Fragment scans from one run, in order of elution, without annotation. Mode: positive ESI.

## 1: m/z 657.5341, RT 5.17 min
124.9996 (1), 146.9842 (1), 184.0712 (17), 236.2375 (2), 302.1504 (1), 474.4669 (4), 592.3777 (2), 598.3944 (6), 657.5319 (100)

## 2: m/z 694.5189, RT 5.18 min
184.0725 (1), 236.2350 (1), 252.2334 (1), 280.2640 (1), 346.0078 (1), 418.2113 (1), 448.7849 (3), 474.4695 (9), 475.4729 (3), 492.4797 (10), 493.4734 (1), 579.5338 (16), 602.9905 (1), 624.4073 (1), 628.4022 (1), 654.4146 (2), 654.4485 (1), 664.9796 (7), 665.4857 (2), 694.5179 (100)

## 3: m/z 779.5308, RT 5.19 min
184.0723 (6), 514.4598 (13), 638.4492 (22), 697.5261 (84), 779.5328 (100)

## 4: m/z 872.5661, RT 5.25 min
689.5106 (13), 813.5032 (20), 872.5763 (100)

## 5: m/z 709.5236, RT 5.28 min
125.0004 (2), 184.0729 (29), 496.4964 (2), 502.4887 (2), 520.5012 (2), 525.5041 (3), 526.4615 (17), 526.5148 (16), 649.4976 (7), 650.4556 (29), 650.5003 (23), 709.5259 (100)

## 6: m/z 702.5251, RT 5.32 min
124.9993 (4), 184.0727 (100), 185.0755 (34), 684.5525 (6)

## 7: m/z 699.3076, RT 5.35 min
184.0722 (16), 515.4688 (10), 516.4724 (40), 639.4595 (12), 640.4626 (100)

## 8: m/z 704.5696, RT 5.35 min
184.0727 (29), 185.0758 (12), 186.0774 (10), 187.0801 (1), 686.5583 (1), 702.2839 (1), 704.5681 (100)

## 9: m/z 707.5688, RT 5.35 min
494.4899 (2), 500.4850 (3), 524.5027 (15), 648.4940 (25), 707.5695 (100)

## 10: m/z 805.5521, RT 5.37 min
184.0725 (5), 540.4730 (12), 622.4836 (4), 664.4659 (26), 723.5417 (88), 805.5466 (100)

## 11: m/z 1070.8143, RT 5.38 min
184.0709 (1), 461.7940 (1), 518.4971 (1), 720.5320 (9), 721.0352 (5), 723.5428 (2), 724.5467 (1), 812.0672 (2), 863.4943 (1), 1067.3783 (1), 1067.8822 (1), 1070.8125 (100)

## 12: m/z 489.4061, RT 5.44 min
59.0622 (23), 431.3510 (5), 489.4038 (100)

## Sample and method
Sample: run type: pooled QC; method: QTOF positive mode
Study: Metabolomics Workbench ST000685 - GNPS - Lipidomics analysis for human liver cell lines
